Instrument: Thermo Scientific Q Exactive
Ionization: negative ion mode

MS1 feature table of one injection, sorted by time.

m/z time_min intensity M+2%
111.009 2.95 3.6e4 -
128.999 2.95 3.5e4 -
276.978 2.95 3.4e4 -
738.509 2.95 3.3e4 -
71.014 2.96 1.9e5 -
136.878 2.96 1.7e5 -
98.967 2.96 1.6e5 -
96.922 2.96 1.2e5 -
137.892 2.96 8.5e4 -
92.025 2.96 6.4e4 -
173.004 2.96 6.3e4 -
150.887 2.96 6.1e4 -
167.062 2.96 4.2e4 -
123.045 2.96 4.1e4 -
108.902 2.96 3.7e4 -
96.970 2.97 3.8e5 -
132.900 2.97 1.2e5 -
115.004 2.97 1.1e5 -
171.056 2.97 9.0e4 -
149.024 2.97 7.7e4 -
152.884 2.97 7.5e4 -
88.004 2.97 6.7e4 -
195.033 2.97 5.0e4 -
141.046 2.97 4.6e4 -
241.031 2.97 4.2e4 -
130.015 2.97 3.9e4 -
164.840 2.97 3.8e4 -
210.932 2.98 3.7e5 -
172.041 2.98 2.4e5 -
252.884 2.98 2.2e5 -
250.982 2.98 1.4e5 -
241.073 2.98 6.5e4 -
840.577 2.98 5.4e4 -
214.988 2.98 4.5e4 -
868.608 2.98 4.4e4 -
226.145 2.98 4.1e4 -
222.052 2.98 3.9e4 -
296.929 2.98 3.5e4 -
140.047 2.98 3.4e4 -
194.906 2.99 2.8e5 -
254.882 2.99 2.4e5 -
74.962 2.99 1.5e5 -
232.925 2.99 1.4e5 -
286.912 2.99 1.2e5 -
149.001 2.99 1.1e5 -
209.934 2.99 8.1e4 -
137.036 2.99 8.1e4 -
239.033 2.99 6.2e4 -
153.031 2.99 5.9e4 -
252.979 2.99 5.8e4 -
76.959 2.99 5.4e4 -
242.104 2.99 4.0e4 -
294.931 2.99 3.9e4 -
195.906 2.99 3.7e4 -
313.095 2.99 3.7e4 -
102.056 2.99 3.3e4 -
118.970 3.00 6.7e4 -
158.127 3.00 6.1e4 -
288.909 3.00 4.9e4 -
198.892 3.00 4.6e4 -
332.860 3.00 3.3e4 -
236.953 3.02 4.6e4 -
116.973 3.03 2.1e5 -
94.951 3.05 8.5e4 -
156.965 3.05 6.7e4 -
278.001 3.05 6.1e4 -
313.931 3.05 4.9e4 -
227.005 3.05 3.7e4 -
130.040 3.05 3.7e4 -
140.963 3.05 3.4e4 -
118.952 3.05 3.4e4 -
235.954 3.06 3.3e5 -
123.902 3.06 7.4e4 -
180.926 3.07 9.5e4 -
117.075 3.07 9.3e4 -
74.024 3.07 7.7e4 -
114.020 3.07 5.8e4 -
201.026 3.07 3.8e4 -
174.992 3.07 3.4e4 -
222.937 3.08 4.9e4 -
217.003 3.08 4.4e4 -
234.976 3.08 3.6e4 -
166.984 3.09 1.6e5 -
156.991 3.09 1.3e5 -
142.996 3.09 6.7e4 -
246.898 3.09 5.3e4 -
223.020 3.09 4.1e4 -
227.087 3.10 8.7e4 -
95.010 3.10 8.3e4 -
120.020 3.10 6.2e4 -
130.135 3.10 3.8e4 -
156.944 3.10 3.6e4 -
142.020 3.11 1.2e5 -
232.979 3.11 8.1e4 -
130.034 3.11 3.5e4 -
204.971 3.12 1.2e5 -
155.947 3.12 4.7e4 -
115.040 3.13 3.4e5 -
176.984 3.13 8.7e4 -
270.943 3.13 5.7e4 -
144.975 3.13 5.0e4 -
136.052 3.13 3.6e4 -
113.022 3.14 1.7e5 -
188.939 3.14 8.6e4 -
143.991 3.14 4.8e4 -
151.061 3.15 6.9e4 -
294.904 3.15 3.9e4 -
121.014 3.16 6.1e4 -
143.065 3.16 3.5e4 -
167.066 3.17 2.1e5 -
131.091 3.17 1.9e5 -
228.932 3.17 1.0e5 -
130.061 3.17 9.5e4 -
263.097 3.17 3.5e4 -
179.038 3.18 3.9e5 -
108.996 3.18 3.1e5 -
95.980 3.18 2.9e5 -
181.010 3.18 2.5e5 -
96.977 3.18 2.1e5 -
173.957 3.18 7.9e4 -
182.989 3.18 4.7e4 -
281.108 3.18 3.9e4 -
131.045 3.18 3.5e4 -
196.994 3.19 1.5e5 -
100.986 3.19 1.1e5 -
246.981 3.19 5.2e4 -
134.973 3.19 5.1e4 -
157.997 3.20 3.7e5 -
162.960 3.20 1.6e5 -
157.053 3.20 9.9e4 -
169.017 3.20 6.4e4 -
174.955 3.21 5.5e4 -
101.981 3.21 5.2e4 -
114.936 3.21 4.6e4 -
254.961 3.21 4.2e4 -
120.017 3.22 9.6e4 -
194.940 3.22 4.5e4 -
233.003 3.22 3.3e4 -
94.951 3.23 8.5e4 -
149.055 3.23 8.3e4 -
159.001 3.23 6.0e4 -
82.041 3.25 4.0e4 -
158.090 3.25 3.3e4 -
157.053 3.27 1.8e5 -
158.038 3.28 7.5e4 -
156.999 3.29 6.0e4 -
158.032 3.29 4.3e4 -
156.005 3.30 4.4e4 -
190.087 3.31 2.1e5 -
157.053 3.31 2.1e5 -
122.025 3.31 5.8e4 -
94.951 3.32 7.1e4 -
361.065 3.32 6.4e4 -
215.083 3.33 9.3e4 -
188.018 3.33 8.0e4 -
130.113 3.33 4.6e4 -
114.936 3.33 4.5e4 -
298.914 3.33 4.0e4 -
71.014 3.34 1.4e5 -
159.000 3.35 1.2e5 -
157.077 3.35 4.2e4 -
91.055 3.35 3.4e4 -
143.990 3.36 1.2e5 -
159.128 3.36 1.2e5 -
283.111 3.36 6.1e4 -
142.051 3.36 4.3e4 -
87.003 3.36 3.4e4 -
95.010 3.37 8.3e4 -
283.416 3.37 6.5e4 -
293.180 3.38 8.8e4 -
131.038 3.38 4.1e4 -
154.015 3.38 4.0e4 -
177.075 3.38 3.8e4 -
343.286 3.38 3.4e4 -
115.040 3.39 3.5e5 -
156.065 3.39 2.0e5 -
300.968 3.39 4.6e4 -
80.012 3.39 4.5e4 -
190.949 3.39 3.8e4 -
106.041 3.40 2.6e5 -
132.046 3.40 1.6e5 -
340.924 3.40 5.0e4 -
297.280 3.40 3.4e4 -
157.053 3.41 2.5e5 -
257.240 3.41 8.2e4 -
72.993 3.41 4.6e4 -
128.045 3.41 4.3e4 -
146.050 3.41 3.9e4 -
247.120 3.41 3.5e4 -
176.072 3.41 3.3e5 -
169.041 3.41 7.6e4 -
188.952 3.41 4.7e4 -
159.129 3.42 1.1e5 -
218.082 3.42 1.1e5 -
248.998 3.42 6.7e4 -
196.073 3.42 5.3e4 -
116.074 3.42 3.4e4 -
159.058 3.44 3.5e5 -
131.070 3.44 3.3e5 -
311.296 3.44 8.6e4 -
